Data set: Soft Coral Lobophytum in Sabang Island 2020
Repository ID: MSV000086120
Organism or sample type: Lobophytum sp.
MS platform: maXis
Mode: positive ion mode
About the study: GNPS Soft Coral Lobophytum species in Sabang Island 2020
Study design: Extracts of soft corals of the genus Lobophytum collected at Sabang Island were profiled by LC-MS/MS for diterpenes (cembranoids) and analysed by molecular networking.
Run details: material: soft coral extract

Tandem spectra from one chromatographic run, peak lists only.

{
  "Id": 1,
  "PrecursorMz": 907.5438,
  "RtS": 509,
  "data": [[128.117, 0.005], [132.078, 0.005], [154.983, 0.005], [159.090, 0.006], [163.032, 0.006], [184.054, 0.006], [207.978, 0.013], [313.261, 0.010], [314.265, 0.013], [326.201, 0.006], [357.198, 0.005], [374.266, 0.006], [390.025, 0.009], [528.508, 0.005], [538.520, 0.009], [554.264, 0.005], [587.537, 0.007], [651.298, 0.036], [652.309, 0.008], [659.357, 0.040], [660.362, 0.018], [661.363, 0.016], [745.486, 0.006], [746.489, 0.005], [845.507, 0.006], [851.556, 0.026], [852.569, 0.007], [853.563, 0.007], [886.645, 0.005], [903.662, 0.008], [904.589, 0.009], [904.690, 0.011], [904.775, 0.011], [905.591, 0.011], [905.659, 0.007], [907.545, 1.000]]
}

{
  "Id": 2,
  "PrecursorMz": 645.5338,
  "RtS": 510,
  "data": [[95.053, 0.109], [109.071, 0.058], [121.073, 0.083], [123.090, 0.053], [133.073, 0.062], [135.088, 0.075], [256.248, 0.080], [260.218, 0.051], [262.238, 0.240], [263.241, 0.087], [264.254, 0.785], [265.256, 0.119], [280.249, 0.426], [281.255, 0.072], [325.201, 0.052], [327.219, 0.073], [341.197, 0.117], [343.214, 0.065], [357.195, 0.116], [498.464, 0.056], [499.465, 0.180], [500.476, 0.499], [501.482, 0.219], [502.495, 0.867], [503.497, 0.311], [504.502, 0.096], [517.477, 0.366], [518.488, 0.583], [519.490, 0.219], [520.505, 1.000], [521.510, 0.445], [522.523, 0.388], [523.521, 0.155], [642.422, 0.148], [642.914, 0.058], [643.431, 0.694]]
}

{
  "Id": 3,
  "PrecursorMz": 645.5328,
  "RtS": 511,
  "data": [[79.020, 0.068], [95.053, 0.070], [109.070, 0.050], [121.072, 0.059], [135.089, 0.091], [260.225, 0.105], [261.225, 0.070], [262.238, 0.337], [263.241, 0.070], [264.255, 0.793], [265.257, 0.153], [280.251, 0.540], [281.253, 0.091], [327.219, 0.069], [334.299, 0.102], [335.306, 0.090], [339.181, 0.062], [341.198, 0.147], [343.213, 0.063], [357.199, 0.078], [499.469, 0.239], [500.479, 0.695], [501.482, 0.240], [502.494, 1.000], [503.499, 0.403], [504.499, 0.067], [517.477, 0.339], [518.489, 0.589], [519.488, 0.191], [520.505, 0.938], [521.509, 0.405], [522.521, 0.446], [523.530, 0.152], [642.424, 0.089], [642.451, 0.104], [643.437, 0.465]]
}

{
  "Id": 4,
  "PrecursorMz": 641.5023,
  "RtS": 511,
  "data": [[81.036, 0.102], [95.052, 0.160], [109.070, 0.110], [119.055, 0.076], [121.073, 0.065], [126.003, 0.062], [243.196, 0.072], [260.222, 0.414], [261.227, 0.068], [262.237, 0.289], [263.238, 0.092], [264.254, 0.284], [280.251, 0.428], [323.185, 0.090], [325.202, 0.071], [334.301, 0.225], [335.300, 0.064], [338.176, 0.257], [339.182, 0.097], [341.200, 0.092], [343.213, 0.062], [355.179, 0.081], [357.193, 0.086], [498.462, 0.751], [499.469, 0.208], [500.479, 0.549], [501.483, 0.182], [502.496, 0.443], [503.493, 0.099], [516.475, 1.000], [517.479, 0.376], [518.491, 0.512], [519.496, 0.157], [520.505, 0.517], [521.504, 0.076], [639.407, 0.135]]
}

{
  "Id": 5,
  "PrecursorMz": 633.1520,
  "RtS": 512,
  "data": [[121.072, 0.008], [135.051, 0.011], [135.092, 0.012], [145.074, 0.013], [149.034, 0.010], [163.125, 0.008], [223.047, 0.010], [225.027, 0.014], [227.028, 0.011], [263.237, 0.008], [283.035, 0.009], [285.002, 0.009], [286.992, 0.018], [299.050, 0.008], [301.046, 0.023], [302.046, 0.010], [321.172, 0.028], [332.248, 0.010], [337.171, 0.028], [355.056, 0.015], [355.178, 0.014], [356.062, 0.019], [357.059, 0.036], [358.056, 0.016], [361.012, 0.016], [486.456, 0.017], [487.474, 0.024], [504.477, 0.014], [505.481, 0.011], [529.379, 0.008], [598.407, 0.013], [599.395, 0.011], [630.453, 0.011], [631.431, 0.020], [631.486, 0.008], [633.149, 1.000]]
}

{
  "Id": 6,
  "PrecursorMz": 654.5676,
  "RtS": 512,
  "data": [[83.052, 0.015], [84.994, 0.198], [85.067, 0.011], [95.051, 0.013], [109.070, 0.016], [121.072, 0.012], [123.089, 0.016], [135.085, 0.013], [144.076, 0.063], [161.109, 0.016], [201.144, 0.012], [219.193, 0.014], [230.176, 0.016], [237.204, 0.028], [239.221, 0.031], [248.185, 0.026], [255.146, 0.012], [257.231, 0.029], [269.166, 0.017], [283.179, 0.013], [297.190, 0.036], [311.207, 0.019], [315.185, 0.017], [328.161, 0.017], [337.167, 0.013], [339.181, 0.015], [339.242, 0.124], [340.245, 0.032], [341.199, 0.015], [355.179, 0.015], [355.214, 0.014], [356.212, 0.025], [398.319, 0.030], [652.472, 0.021], [652.546, 0.031], [654.568, 1.000]]
}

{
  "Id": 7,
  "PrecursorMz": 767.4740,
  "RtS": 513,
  "data": [[184.052, 1.000], [491.260, 0.080], [517.276, 0.056], [767.474, 0.458]]
}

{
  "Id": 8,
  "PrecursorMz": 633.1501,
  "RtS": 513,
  "data": [[119.057, 0.015], [151.049, 0.017], [171.091, 0.019], [173.108, 0.016], [175.053, 0.022], [175.087, 0.017], [177.070, 0.024], [185.111, 0.020], [187.127, 0.028], [196.149, 0.014], [203.084, 0.017], [225.044, 0.036], [226.936, 0.016], [233.139, 0.020], [262.237, 0.017], [285.173, 0.016], [286.991, 0.015], [299.055, 0.015], [315.181, 0.020], [321.172, 0.265], [322.174, 0.048], [332.247, 0.026], [337.167, 0.057], [338.177, 0.025], [339.183, 0.028], [355.058, 0.019], [356.063, 0.016], [357.058, 0.041], [433.087, 0.017], [486.463, 0.032], [487.469, 0.042], [504.472, 0.020], [505.475, 0.042], [630.459, 0.026], [631.433, 0.039], [633.149, 1.000]]
}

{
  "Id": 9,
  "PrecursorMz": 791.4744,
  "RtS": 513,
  "data": [[104.075, 0.034], [132.075, 0.021], [146.956, 0.029], [161.111, 0.020], [184.052, 0.404], [321.309, 0.028], [474.295, 0.027], [515.257, 0.151], [516.261, 0.056], [517.276, 0.145], [518.278, 0.067], [607.507, 0.046], [608.506, 0.026], [731.503, 0.149], [732.508, 0.075], [733.508, 0.032], [737.551, 0.021], [770.567, 0.021], [772.574, 0.024], [787.569, 0.021], [788.576, 0.049], [789.513, 0.101], [789.579, 0.067], [791.475, 1.000]]
}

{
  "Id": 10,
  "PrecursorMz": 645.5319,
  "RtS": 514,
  "data": [[97.068, 0.087], [105.037, 0.053], [147.091, 0.052], [256.250, 0.100], [262.237, 0.337], [263.240, 0.065], [264.256, 0.689], [265.256, 0.107], [280.250, 0.395], [281.253, 0.089], [282.264, 0.053], [325.197, 0.074], [326.204, 0.046], [327.222, 0.049], [328.254, 0.059], [334.297, 0.054], [339.182, 0.059], [341.194, 0.074], [357.194, 0.072], [499.468, 0.144], [500.478, 0.581], [501.482, 0.261], [502.494, 0.903], [503.498, 0.372], [504.501, 0.113], [517.478, 0.112], [518.491, 0.636], [519.493, 0.196], [520.507, 1.000], [521.509, 0.334], [522.524, 0.354], [523.530, 0.126], [627.525, 0.068], [642.431, 0.078], [643.432, 0.329], [643.533, 0.046]]
}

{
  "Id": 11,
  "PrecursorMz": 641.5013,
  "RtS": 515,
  "data": [[81.035, 0.083], [95.053, 0.173], [97.069, 0.059], [109.072, 0.088], [126.003, 0.082], [133.073, 0.125], [135.090, 0.113], [260.222, 0.199], [261.222, 0.065], [262.239, 0.374], [264.253, 0.407], [280.251, 0.302], [325.197, 0.062], [328.255, 0.082], [329.159, 0.063], [334.300, 0.320], [335.304, 0.127], [341.195, 0.152], [343.214, 0.064], [355.183, 0.058], [357.192, 0.091], [371.178, 0.072], [498.463, 0.711], [499.467, 0.250], [500.477, 0.696], [501.482, 0.243], [502.494, 0.708], [503.498, 0.076], [516.475, 1.000], [517.477, 0.455], [518.491, 0.776], [519.493, 0.219], [520.505, 0.758], [521.504, 0.063], [639.403, 0.197], [639.536, 0.068]]
}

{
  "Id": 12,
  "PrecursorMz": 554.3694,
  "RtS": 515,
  "data": [[81.035, 0.019], [184.865, 0.022], [201.019, 0.018], [223.047, 0.022], [236.125, 0.021], [296.320, 0.017], [299.049, 0.027], [359.026, 0.016], [378.204, 0.015], [459.820, 0.019], [485.328, 0.026], [517.344, 0.026], [551.321, 0.063], [551.401, 0.021], [551.632, 0.039], [552.406, 0.027], [552.505, 0.019], [552.604, 0.073], [554.369, 1.000]]
}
